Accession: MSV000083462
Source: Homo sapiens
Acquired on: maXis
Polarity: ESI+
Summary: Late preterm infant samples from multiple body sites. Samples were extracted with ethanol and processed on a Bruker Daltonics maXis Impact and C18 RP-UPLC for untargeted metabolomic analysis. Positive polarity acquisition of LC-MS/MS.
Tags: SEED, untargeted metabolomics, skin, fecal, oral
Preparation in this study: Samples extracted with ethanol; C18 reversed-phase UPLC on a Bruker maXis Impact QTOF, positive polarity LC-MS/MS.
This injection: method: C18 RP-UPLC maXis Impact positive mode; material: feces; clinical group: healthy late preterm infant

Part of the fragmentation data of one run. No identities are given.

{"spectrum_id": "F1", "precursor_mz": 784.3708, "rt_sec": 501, "peakList": [[89.060, 5], [133.086, 9], [145.069, 4], [147.047, 14], [177.113, 4], [184.074, 16], [191.074, 5], [195.048, 5], [285.011, 11], [355.072, 100], [356.072, 35], [357.069, 21], [358.071, 4], [373.081, 7], [453.252, 4], [780.559, 4], [784.363, 3]]}

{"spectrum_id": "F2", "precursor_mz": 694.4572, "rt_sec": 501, "peakList": [[85.101, 3], [89.061, 6], [133.085, 10], [144.079, 4], [147.049, 3], [165.090, 3], [166.090, 4], [177.112, 6], [267.066, 7], [333.188, 3], [355.072, 11], [356.073, 2], [377.216, 3], [577.394, 3], [691.387, 4], [691.503, 74], [692.505, 33], [694.454, 100]]}

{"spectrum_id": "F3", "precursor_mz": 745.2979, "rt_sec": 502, "peakList": [[89.061, 1], [125.001, 1], [133.087, 1], [147.047, 1], [285.010, 1], [355.071, 1], [356.072, 3], [357.070, 8], [358.069, 2], [359.068, 1], [731.515, 1], [743.486, 1], [743.539, 1], [745.297, 100]]}

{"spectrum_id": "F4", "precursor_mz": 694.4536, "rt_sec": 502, "peakList": [[89.061, 11], [133.086, 13], [145.068, 10], [147.047, 16], [169.029, 6], [177.113, 7], [189.095, 6], [195.048, 6], [267.067, 6], [285.010, 15], [299.062, 5], [355.071, 100], [356.073, 37], [357.068, 13], [373.082, 7], [691.501, 90], [692.504, 41], [694.454, 99]]}

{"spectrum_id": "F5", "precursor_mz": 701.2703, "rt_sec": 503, "peakList": [[133.087, 1], [147.046, 1], [355.069, 1], [356.073, 2], [357.069, 4], [358.070, 1], [687.489, 1], [697.935, 1], [699.455, 1], [701.271, 100]]}

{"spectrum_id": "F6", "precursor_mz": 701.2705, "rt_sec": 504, "peakList": [[89.060, 1], [125.000, 1], [133.087, 1], [147.047, 1], [169.027, 1], [355.069, 1], [356.071, 1], [357.070, 5], [358.068, 1], [672.438, 1], [687.486, 1], [688.487, 1], [697.447, 1], [697.936, 1], [698.468, 1], [699.456, 1], [701.271, 100]]}

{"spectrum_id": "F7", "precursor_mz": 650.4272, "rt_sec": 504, "peakList": [[89.061, 3], [133.086, 5], [177.112, 4], [337.106, 100], [338.109, 18], [339.110, 3], [355.071, 20], [356.073, 6], [647.474, 23], [648.478, 11], [650.426, 54]]}

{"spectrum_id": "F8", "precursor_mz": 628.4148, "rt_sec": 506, "peakList": [[85.102, 4], [89.060, 7], [125.000, 4], [133.087, 8], [144.078, 4], [169.027, 4], [177.111, 5], [323.088, 3], [367.111, 4], [377.218, 4], [411.143, 4], [445.316, 4], [455.166, 3], [489.343, 6], [533.368, 6], [577.393, 6], [621.421, 4], [628.413, 100]]}

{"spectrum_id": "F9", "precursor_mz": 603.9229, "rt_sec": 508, "peakList": [[85.103, 19], [89.060, 55], [124.999, 21], [133.088, 100], [144.077, 39], [166.091, 24], [177.112, 43], [333.191, 21], [355.070, 18], [365.138, 30], [367.116, 23], [419.226, 20], [455.168, 23], [499.188, 22], [533.365, 22], [543.220, 18], [601.316, 26], [602.323, 21]]}

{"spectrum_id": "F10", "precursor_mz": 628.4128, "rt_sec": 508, "peakList": [[85.102, 8], [89.062, 7], [125.001, 8], [133.085, 10], [169.026, 8], [177.114, 7], [367.114, 9], [411.141, 7], [455.172, 7], [471.328, 7], [489.342, 9], [499.196, 7], [515.355, 6], [533.369, 10], [577.394, 12], [603.414, 6], [621.419, 6], [628.415, 100]]}

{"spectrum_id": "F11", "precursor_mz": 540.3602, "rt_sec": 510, "peakList": [[89.061, 7], [125.001, 2], [133.086, 8], [144.078, 3], [166.091, 2], [177.113, 5], [323.089, 2], [367.117, 4], [377.214, 3], [411.143, 3], [445.320, 3], [455.165, 2], [489.341, 3], [515.356, 2], [533.371, 3], [537.346, 2], [537.854, 2], [540.360, 100]]}

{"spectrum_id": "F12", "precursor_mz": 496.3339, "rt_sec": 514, "peakList": [[89.061, 7], [125.001, 3], [133.084, 12], [166.091, 3], [169.027, 4], [177.109, 3], [333.196, 4], [471.319, 3], [493.328, 6], [493.825, 5], [496.334, 100]]}

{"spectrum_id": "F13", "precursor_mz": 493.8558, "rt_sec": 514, "peakList": [[89.062, 100], [133.089, 87], [144.075, 37], [177.109, 38], [377.213, 31], [491.379, 45]]}

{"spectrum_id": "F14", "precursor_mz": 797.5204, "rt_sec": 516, "peakList": [[103.040, 1], [184.076, 1], [323.087, 5], [357.265, 2], [367.113, 5], [383.278, 2], [401.290, 5], [402.290, 1], [411.138, 2], [427.305, 1], [437.223, 1], [445.316, 8], [446.315, 2], [481.255, 1], [489.342, 2], [507.274, 2], [795.538, 1], [797.520, 100]]}

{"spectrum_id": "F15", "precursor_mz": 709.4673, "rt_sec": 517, "peakList": [[279.059, 4], [323.087, 8], [339.251, 2], [357.256, 5], [358.263, 2], [365.138, 22], [366.142, 5], [367.117, 2], [401.288, 12], [402.291, 2], [437.228, 2], [445.313, 2], [463.241, 2], [481.257, 3], [707.417, 4], [707.491, 2], [707.919, 2], [709.466, 100]]}

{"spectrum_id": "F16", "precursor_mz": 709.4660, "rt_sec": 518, "peakList": [[279.059, 5], [295.226, 3], [323.088, 9], [339.253, 2], [357.261, 8], [358.261, 2], [365.137, 20], [366.139, 5], [401.288, 12], [402.295, 2], [419.215, 2], [445.314, 2], [463.246, 2], [481.257, 2], [706.386, 3], [707.409, 2], [707.494, 3], [709.467, 100]]}

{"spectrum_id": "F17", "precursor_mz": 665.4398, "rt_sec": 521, "peakList": [[146.980, 2], [279.061, 5], [295.224, 5], [313.235, 5], [323.088, 5], [325.202, 3], [339.251, 2], [357.264, 15], [358.266, 5], [365.139, 4], [375.197, 2], [393.204, 2], [401.290, 7], [419.215, 2], [437.225, 3], [663.376, 3], [663.467, 4], [665.439, 100]]}

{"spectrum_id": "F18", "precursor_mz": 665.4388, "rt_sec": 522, "peakList": [[279.062, 4], [295.224, 4], [313.238, 7], [323.087, 3], [325.197, 2], [357.262, 15], [358.267, 3], [365.136, 5], [375.190, 2], [393.201, 3], [401.290, 5], [419.221, 3], [437.232, 5], [577.384, 2], [662.492, 3], [663.403, 3], [663.477, 5], [665.439, 100]]}

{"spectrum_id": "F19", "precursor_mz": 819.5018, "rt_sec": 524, "peakList": [[85.103, 1], [133.085, 1], [141.161, 1], [169.028, 1], [177.112, 1], [184.073, 3], [185.079, 1], [275.093, 1], [459.278, 1], [503.295, 1], [679.403, 1], [816.525, 1], [817.523, 1], [817.572, 2], [819.501, 100]]}

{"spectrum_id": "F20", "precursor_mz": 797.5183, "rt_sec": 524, "peakList": [[184.073, 7], [186.078, 2], [279.060, 3], [323.087, 8], [337.106, 2], [339.250, 3], [357.257, 4], [367.110, 4], [383.278, 2], [401.286, 8], [402.292, 2], [445.313, 6], [446.318, 3], [463.239, 2], [489.337, 2], [795.510, 2], [795.564, 2], [797.518, 100]]}

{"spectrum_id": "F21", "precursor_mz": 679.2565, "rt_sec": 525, "peakList": [[337.105, 58], [338.112, 10], [365.137, 100], [366.138, 22], [367.143, 4], [677.453, 3]]}

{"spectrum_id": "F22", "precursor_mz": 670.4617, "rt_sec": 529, "peakList": [[117.092, 3], [175.134, 2], [186.126, 2], [233.174, 2], [313.201, 1], [325.201, 2], [331.211, 1], [365.140, 2], [389.254, 2], [447.299, 2], [505.334, 1], [563.383, 2], [631.177, 1], [667.449, 5], [667.519, 3], [668.459, 1], [668.530, 2], [670.463, 100]]}

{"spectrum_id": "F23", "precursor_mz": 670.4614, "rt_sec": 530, "peakList": [[117.091, 3], [157.104, 2], [175.134, 4], [233.176, 2], [325.200, 1], [331.212, 2], [365.136, 3], [389.255, 3], [407.206, 4], [447.297, 3], [505.341, 3], [563.383, 2], [621.432, 1], [631.171, 1], [667.448, 4], [667.518, 2], [668.505, 2], [670.463, 100]]}

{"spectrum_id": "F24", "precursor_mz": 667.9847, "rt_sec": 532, "peakList": [[117.091, 10], [157.105, 6], [175.134, 7], [186.125, 7], [279.060, 6], [313.235, 7], [357.262, 16], [358.266, 6], [365.136, 9], [389.250, 6], [407.212, 6], [437.228, 5], [447.297, 7], [505.340, 8], [563.380, 5], [621.421, 6], [665.441, 100], [666.446, 45]]}

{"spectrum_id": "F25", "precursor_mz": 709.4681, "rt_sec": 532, "peakList": [[133.089, 2], [279.063, 8], [295.222, 4], [323.088, 4], [324.095, 2], [357.263, 13], [358.268, 2], [365.138, 60], [366.142, 18], [367.143, 3], [393.202, 2], [401.290, 6], [706.474, 4], [706.971, 5], [707.395, 4], [707.498, 9], [709.468, 100]]}

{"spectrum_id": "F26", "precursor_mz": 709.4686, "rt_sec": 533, "peakList": [[133.085, 2], [143.107, 2], [279.061, 6], [295.225, 3], [313.233, 4], [323.086, 7], [357.262, 14], [358.275, 3], [365.138, 65], [366.140, 16], [401.290, 7], [437.226, 3], [706.471, 9], [706.935, 2], [706.982, 6], [707.406, 4], [707.487, 11], [709.468, 100]]}

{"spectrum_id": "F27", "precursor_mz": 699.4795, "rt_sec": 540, "peakList": [[117.091, 2], [157.101, 1], [157.121, 1], [175.133, 3], [186.124, 3], [311.296, 1], [313.196, 1], [331.209, 2], [371.235, 1], [389.253, 4], [447.293, 2], [505.335, 3], [563.375, 2], [621.419, 2], [679.457, 1], [680.463, 1], [697.469, 1], [699.479, 100]]}

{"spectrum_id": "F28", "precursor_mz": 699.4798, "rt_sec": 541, "peakList": [[115.073, 1], [117.091, 4], [157.103, 1], [175.133, 2], [186.125, 2], [233.173, 1], [313.200, 2], [331.208, 2], [371.237, 1], [389.251, 4], [447.291, 3], [505.334, 3], [506.339, 1], [563.380, 3], [621.417, 2], [622.420, 1], [679.462, 2], [699.479, 100]]}

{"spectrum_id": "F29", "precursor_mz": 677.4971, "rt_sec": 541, "peakList": [[87.045, 7], [99.081, 4], [108.085, 10], [115.075, 5], [117.091, 10], [137.105, 4], [157.123, 4], [175.133, 9], [233.174, 4], [337.104, 54], [338.107, 7], [365.136, 100], [366.137, 19]]}

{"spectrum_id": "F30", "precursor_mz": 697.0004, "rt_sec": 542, "peakList": [[99.080, 34], [117.092, 100], [157.105, 43], [157.121, 35], [175.132, 78], [186.125, 68], [233.174, 65], [331.210, 48], [371.244, 35], [389.250, 86], [447.291, 99], [448.296, 38], [505.334, 71], [563.375, 43], [621.415, 57], [679.464, 63], [693.461, 47], [694.460, 68]]}

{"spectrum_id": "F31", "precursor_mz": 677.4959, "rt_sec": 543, "peakList": [[87.043, 4], [99.080, 4], [108.086, 5], [115.076, 4], [117.091, 8], [157.122, 4], [175.133, 6], [233.172, 4], [337.104, 51], [338.108, 9], [365.081, 4], [365.135, 100], [366.139, 15]]}

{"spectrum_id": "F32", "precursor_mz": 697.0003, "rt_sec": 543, "peakList": [[99.081, 29], [117.091, 100], [157.104, 60], [175.132, 86], [186.124, 76], [233.173, 67], [313.201, 36], [331.210, 38], [389.250, 73], [447.290, 97], [448.293, 30], [505.334, 87], [563.376, 59], [621.423, 48], [679.459, 35], [693.456, 82], [694.459, 78], [695.464, 29]]}

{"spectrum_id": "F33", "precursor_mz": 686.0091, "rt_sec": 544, "peakList": [[115.075, 100], [117.091, 77], [157.107, 20], [157.121, 31], [175.132, 69], [233.174, 30], [313.198, 27], [331.209, 38], [371.238, 24], [389.251, 88], [445.278, 26], [447.290, 87], [448.294, 23], [505.332, 78], [563.375, 60], [564.378, 28], [621.422, 51], [679.457, 45]]}

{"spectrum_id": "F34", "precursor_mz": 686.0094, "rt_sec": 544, "peakList": [[115.075, 100], [117.091, 83], [157.103, 38], [157.120, 31], [175.133, 58], [233.177, 39], [331.204, 32], [371.240, 22], [387.233, 34], [389.249, 65], [447.292, 59], [503.317, 24], [505.335, 45], [563.370, 53], [621.418, 48], [622.423, 19], [643.198, 19], [679.455, 30]]}

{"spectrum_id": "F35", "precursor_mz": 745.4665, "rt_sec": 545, "peakList": [[89.059, 4], [133.087, 5], [144.078, 4], [154.085, 5], [184.073, 5], [188.102, 3], [260.239, 4], [337.106, 4], [365.138, 3], [566.479, 5], [698.472, 3], [698.976, 3], [713.469, 3], [743.503, 4], [745.459, 100]]}

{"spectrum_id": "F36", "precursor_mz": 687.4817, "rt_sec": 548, "peakList": [[115.075, 56], [117.091, 8], [173.118, 9], [311.182, 8], [329.190, 12], [387.234, 24], [389.240, 10], [445.274, 14], [503.322, 10], [505.324, 7], [621.415, 8], [661.452, 10], [684.453, 100], [684.960, 69], [685.317, 46], [685.460, 41], [685.822, 27], [685.957, 10]]}

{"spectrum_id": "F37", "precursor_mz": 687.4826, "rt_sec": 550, "peakList": [[115.075, 7], [387.232, 5], [661.451, 6], [661.955, 4], [684.455, 100], [684.958, 84], [685.319, 8], [685.459, 40], [685.819, 7], [685.962, 12]]}

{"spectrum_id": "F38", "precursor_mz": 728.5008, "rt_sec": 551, "peakList": [[99.081, 2], [117.091, 5], [157.104, 2], [175.133, 3], [186.124, 2], [233.173, 1], [331.212, 1], [371.240, 1], [389.250, 3], [447.294, 4], [505.336, 4], [563.373, 2], [621.416, 3], [679.461, 3], [724.970, 7], [725.477, 8], [725.970, 3], [728.499, 100]]}

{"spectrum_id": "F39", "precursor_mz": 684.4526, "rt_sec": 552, "peakList": [[87.044, 3], [115.074, 2], [313.022, 3], [337.106, 3], [338.106, 4], [339.109, 2], [365.136, 5], [366.138, 8], [367.144, 5], [417.247, 2], [447.288, 2], [533.337, 2], [661.450, 3], [680.458, 2], [680.945, 14], [681.448, 10], [681.946, 3], [684.455, 100]]}

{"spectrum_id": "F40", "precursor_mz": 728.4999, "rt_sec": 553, "peakList": [[117.090, 4], [157.102, 2], [157.120, 1], [175.133, 3], [186.122, 2], [233.174, 2], [313.197, 1], [331.208, 1], [389.252, 3], [447.293, 5], [505.334, 3], [563.378, 3], [621.418, 3], [622.424, 1], [679.462, 2], [724.967, 4], [725.480, 3], [728.500, 100]]}

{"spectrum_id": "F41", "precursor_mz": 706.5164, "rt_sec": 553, "peakList": [[87.044, 23], [99.080, 14], [101.095, 5], [108.085, 23], [115.075, 18], [117.091, 25], [137.106, 8], [157.122, 19], [166.126, 5], [175.133, 21], [233.172, 11], [365.135, 100], [366.139, 22], [367.268, 5], [702.954, 20], [703.458, 24], [703.526, 11], [703.966, 5]]}

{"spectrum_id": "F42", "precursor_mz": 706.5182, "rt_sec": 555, "peakList": [[87.044, 23], [99.080, 14], [108.086, 33], [115.075, 19], [117.091, 45], [137.106, 11], [157.123, 14], [166.128, 6], [175.132, 38], [233.174, 15], [333.038, 7], [337.103, 7], [365.135, 100], [366.141, 21], [367.272, 5], [702.960, 14], [703.453, 14], [703.962, 5]]}

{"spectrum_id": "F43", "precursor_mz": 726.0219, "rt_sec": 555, "peakList": [[115.075, 23], [117.090, 66], [157.104, 31], [157.118, 27], [175.132, 53], [186.123, 30], [233.175, 30], [313.198, 25], [337.106, 39], [389.249, 47], [447.293, 65], [505.334, 53], [506.337, 21], [563.374, 47], [621.417, 50], [679.461, 41], [723.482, 100], [724.478, 58]]}

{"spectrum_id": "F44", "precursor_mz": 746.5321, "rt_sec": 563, "peakList": [[115.076, 29], [117.090, 100], [157.121, 47], [175.132, 91], [186.124, 35], [233.174, 43], [313.198, 26], [331.206, 28], [371.238, 26], [389.250, 77], [447.294, 80], [505.333, 77], [506.336, 24], [563.379, 56], [621.421, 46], [679.464, 39], [680.458, 26], [737.502, 35]]}

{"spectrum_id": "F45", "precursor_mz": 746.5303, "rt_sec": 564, "peakList": [[115.075, 25], [117.090, 100], [157.104, 36], [157.121, 35], [175.133, 78], [186.123, 28], [233.174, 37], [313.199, 28], [331.208, 22], [389.250, 75], [447.292, 84], [505.336, 63], [563.376, 58], [564.377, 25], [621.418, 49], [622.420, 21], [679.458, 50], [737.503, 40]]}

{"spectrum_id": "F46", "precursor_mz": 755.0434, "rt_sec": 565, "peakList": [[99.081, 25], [117.090, 100], [157.103, 44], [157.121, 36], [175.133, 85], [186.125, 60], [233.174, 56], [389.250, 87], [447.292, 73], [448.298, 29], [505.333, 77], [563.375, 73], [564.379, 24], [621.419, 57], [622.425, 26], [679.458, 47], [737.508, 42], [753.491, 37]]}

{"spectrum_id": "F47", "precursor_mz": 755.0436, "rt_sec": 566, "peakList": [[99.080, 27], [115.075, 30], [117.090, 93], [157.104, 46], [175.133, 85], [186.123, 66], [233.175, 40], [244.164, 25], [331.208, 28], [389.250, 92], [447.293, 92], [505.334, 100], [563.375, 74], [564.382, 26], [621.420, 64], [679.460, 51], [737.506, 55], [753.491, 29]]}

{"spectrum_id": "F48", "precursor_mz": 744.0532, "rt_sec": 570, "peakList": [[99.081, 16], [115.075, 61], [117.091, 41], [157.120, 18], [175.133, 36], [233.172, 18], [313.199, 19], [387.231, 18], [389.249, 42], [445.278, 27], [447.292, 41], [503.318, 21], [505.337, 33], [563.377, 38], [621.418, 33], [679.459, 22], [737.504, 18], [742.498, 100]]}

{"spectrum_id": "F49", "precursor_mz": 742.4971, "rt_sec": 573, "peakList": [[81.030, 2], [87.045, 7], [99.080, 2], [115.074, 5], [117.091, 4], [175.134, 3], [200.120, 2], [203.125, 2], [233.177, 2], [417.245, 2], [447.295, 2], [505.330, 2], [563.376, 2], [621.424, 2], [719.500, 2], [720.000, 2], [737.510, 3], [742.497, 100]]}

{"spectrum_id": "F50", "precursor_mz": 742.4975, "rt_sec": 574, "peakList": [[87.043, 3], [115.075, 2], [117.089, 3], [157.121, 3], [175.132, 2], [337.104, 2], [341.190, 2], [389.248, 2], [417.245, 2], [447.287, 2], [475.285, 2], [505.338, 2], [533.327, 2], [563.383, 2], [621.417, 2], [679.465, 2], [719.490, 2], [742.497, 100]]}

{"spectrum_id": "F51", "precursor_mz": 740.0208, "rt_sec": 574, "peakList": [[87.044, 85], [117.089, 36], [157.121, 47], [175.135, 36], [177.115, 27], [200.121, 31], [233.175, 26], [260.243, 44], [337.108, 37], [563.365, 34], [621.412, 34], [679.454, 31], [719.494, 30], [720.500, 26], [736.512, 25], [737.498, 100], [737.551, 56], [738.496, 52]]}

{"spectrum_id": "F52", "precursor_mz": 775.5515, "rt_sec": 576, "peakList": [[117.090, 100], [157.104, 35], [157.121, 39], [175.133, 62], [184.073, 44], [186.124, 35], [233.173, 36], [313.198, 25], [331.209, 28], [389.249, 84], [447.291, 79], [448.292, 28], [505.334, 69], [506.334, 25], [563.377, 56], [621.416, 56], [679.462, 49], [737.508, 34]]}

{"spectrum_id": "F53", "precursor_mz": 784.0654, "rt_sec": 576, "peakList": [[115.075, 32], [117.090, 78], [157.104, 35], [157.122, 34], [175.132, 52], [184.072, 32], [186.124, 58], [215.144, 31], [233.174, 38], [313.196, 31], [389.250, 72], [447.292, 100], [505.336, 89], [563.375, 56], [621.423, 75], [622.423, 26], [679.464, 54], [737.502, 47]]}

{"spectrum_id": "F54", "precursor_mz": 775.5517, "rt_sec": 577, "peakList": [[115.075, 38], [117.091, 98], [157.103, 32], [157.122, 34], [175.133, 85], [184.073, 27], [186.124, 27], [233.175, 45], [313.197, 31], [331.210, 27], [389.250, 73], [447.293, 100], [505.336, 91], [563.376, 65], [564.379, 23], [621.418, 58], [679.463, 46], [737.503, 50]]}

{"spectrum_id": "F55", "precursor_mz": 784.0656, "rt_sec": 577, "peakList": [[99.080, 32], [115.075, 27], [117.091, 99], [157.103, 44], [157.119, 40], [175.132, 68], [186.124, 61], [215.144, 27], [233.175, 63], [313.197, 26], [389.251, 82], [447.291, 100], [505.334, 90], [563.376, 77], [621.418, 76], [679.461, 64], [680.461, 29], [737.503, 52]]}

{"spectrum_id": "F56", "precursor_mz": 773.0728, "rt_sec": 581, "peakList": [[115.075, 36], [117.091, 45], [157.103, 16], [157.122, 18], [175.133, 48], [184.073, 19], [186.124, 15], [233.174, 24], [331.211, 17], [387.235, 15], [389.251, 38], [447.291, 47], [505.335, 37], [563.377, 28], [621.421, 31], [679.462, 25], [737.507, 23], [771.519, 100]]}

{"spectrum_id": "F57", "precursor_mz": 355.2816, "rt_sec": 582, "peakList": [[353.267, 6], [355.282, 100]]}

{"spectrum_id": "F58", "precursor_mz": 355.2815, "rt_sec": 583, "peakList": [[105.034, 6], [353.272, 5], [355.282, 100]]}

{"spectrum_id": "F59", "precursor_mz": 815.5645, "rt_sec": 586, "peakList": [[117.091, 6], [157.105, 4], [175.131, 4], [184.072, 2], [186.123, 4], [215.143, 2], [233.174, 2], [331.206, 2], [389.250, 4], [390.255, 2], [447.291, 6], [505.330, 5], [563.370, 4], [621.416, 4], [679.458, 5], [737.503, 3], [795.544, 3], [815.564, 100]]}

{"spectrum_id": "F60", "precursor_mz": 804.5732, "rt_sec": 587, "peakList": [[115.074, 34], [117.091, 100], [157.104, 24], [157.122, 36], [175.131, 60], [186.123, 47], [233.175, 47], [389.249, 59], [447.294, 78], [505.336, 76], [506.334, 25], [563.377, 56], [621.418, 57], [622.417, 25], [679.461, 46], [680.469, 25], [737.501, 36], [795.545, 37]]}

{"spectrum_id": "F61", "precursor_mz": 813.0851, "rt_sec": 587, "peakList": [[115.075, 42], [117.090, 86], [157.103, 35], [157.120, 40], [175.133, 78], [186.122, 55], [215.144, 33], [233.173, 47], [273.187, 26], [389.251, 57], [447.294, 87], [505.334, 86], [563.379, 100], [621.417, 87], [679.463, 66], [680.459, 29], [737.496, 50], [795.546, 46]]}

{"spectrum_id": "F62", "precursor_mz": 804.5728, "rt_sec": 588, "peakList": [[99.080, 26], [115.075, 43], [117.090, 100], [157.103, 36], [157.120, 30], [175.133, 84], [186.123, 38], [233.174, 50], [313.197, 24], [331.209, 28], [389.250, 63], [447.293, 85], [505.334, 71], [563.377, 66], [621.418, 57], [679.458, 52], [737.502, 40], [795.544, 34]]}

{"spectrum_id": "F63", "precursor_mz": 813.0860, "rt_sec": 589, "peakList": [[99.081, 37], [117.090, 80], [157.103, 43], [157.122, 48], [175.133, 66], [186.124, 50], [215.145, 27], [233.175, 66], [389.250, 76], [447.291, 100], [505.333, 98], [563.375, 72], [564.378, 30], [621.417, 76], [622.421, 34], [679.462, 72], [737.505, 50], [795.543, 42]]}

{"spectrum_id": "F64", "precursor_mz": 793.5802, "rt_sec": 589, "peakList": [[87.044, 29], [99.081, 25], [101.096, 9], [108.086, 71], [115.075, 38], [117.091, 100], [137.106, 35], [157.122, 34], [166.128, 21], [173.114, 7], [175.133, 72], [176.135, 6], [233.172, 33], [291.216, 10], [309.228, 7], [338.107, 6], [367.271, 9], [425.308, 8]]}

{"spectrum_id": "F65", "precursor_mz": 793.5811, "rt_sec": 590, "peakList": [[87.043, 36], [99.080, 45], [101.096, 10], [108.085, 50], [115.074, 35], [117.090, 100], [137.106, 38], [157.123, 40], [159.138, 11], [166.128, 19], [175.132, 88], [176.137, 10], [215.163, 9], [233.174, 53], [291.216, 13], [309.229, 9], [367.271, 12], [425.311, 15]]}

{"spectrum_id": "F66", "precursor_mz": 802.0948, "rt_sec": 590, "peakList": [[99.080, 25], [115.075, 37], [117.091, 100], [157.103, 27], [157.122, 37], [175.132, 79], [186.123, 25], [233.174, 37], [331.209, 25], [389.252, 70], [447.294, 79], [505.336, 75], [563.378, 67], [621.421, 56], [679.459, 43], [737.503, 41], [795.544, 31], [800.539, 27]]}

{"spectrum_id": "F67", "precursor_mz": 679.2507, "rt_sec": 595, "peakList": [[337.104, 51], [338.108, 9], [365.136, 100], [366.139, 23]]}

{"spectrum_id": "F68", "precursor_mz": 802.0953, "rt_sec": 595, "peakList": [[99.080, 8], [115.075, 16], [117.091, 28], [157.102, 8], [157.122, 12], [175.133, 20], [233.176, 12], [313.201, 11], [331.210, 7], [389.249, 14], [447.293, 18], [505.335, 19], [563.375, 13], [621.413, 12], [679.458, 14], [737.502, 8], [795.547, 9], [800.539, 100]]}

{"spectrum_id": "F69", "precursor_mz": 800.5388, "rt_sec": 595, "peakList": [[87.044, 12], [99.082, 6], [115.074, 12], [117.091, 16], [157.121, 11], [175.133, 15], [186.126, 7], [200.121, 7], [233.173, 7], [389.250, 11], [447.293, 13], [505.338, 11], [563.378, 11], [621.417, 12], [679.461, 13], [737.504, 9], [795.545, 7], [800.540, 100]]}

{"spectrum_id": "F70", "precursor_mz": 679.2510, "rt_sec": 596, "peakList": [[337.104, 53], [338.108, 8], [365.136, 100], [366.138, 24], [367.142, 3]]}

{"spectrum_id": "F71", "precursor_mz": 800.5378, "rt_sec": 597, "peakList": [[87.045, 6], [99.081, 8], [108.090, 4], [115.075, 5], [117.090, 15], [157.121, 4], [175.131, 7], [233.174, 6], [331.207, 4], [417.253, 5], [447.296, 7], [505.337, 5], [563.378, 6], [621.413, 7], [679.460, 5], [737.503, 4], [795.538, 5], [800.538, 100]]}

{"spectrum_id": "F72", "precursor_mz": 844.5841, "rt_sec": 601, "peakList": [[117.089, 7], [157.105, 3], [157.121, 2], [175.133, 4], [186.124, 4], [215.145, 2], [233.173, 3], [389.249, 4], [447.290, 7], [505.335, 5], [563.378, 5], [564.386, 2], [621.419, 5], [622.427, 2], [679.460, 6], [737.500, 5], [795.546, 4], [844.585, 100]]}

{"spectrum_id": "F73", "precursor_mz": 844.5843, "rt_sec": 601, "peakList": [[115.076, 2], [117.090, 4], [157.103, 3], [157.121, 3], [175.132, 5], [186.124, 5], [215.146, 2], [233.173, 3], [389.250, 5], [447.293, 7], [505.333, 6], [506.336, 3], [563.376, 6], [621.420, 7], [679.462, 5], [737.502, 4], [795.546, 4], [844.584, 100]]}

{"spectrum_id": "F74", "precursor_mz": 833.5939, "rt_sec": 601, "peakList": [[115.075, 44], [117.091, 100], [157.104, 37], [157.121, 38], [175.132, 83], [186.124, 34], [233.174, 38], [331.211, 20], [389.252, 52], [447.295, 59], [505.334, 56], [506.340, 20], [563.375, 43], [564.381, 19], [621.416, 43], [679.461, 40], [737.502, 37], [795.543, 31]]}
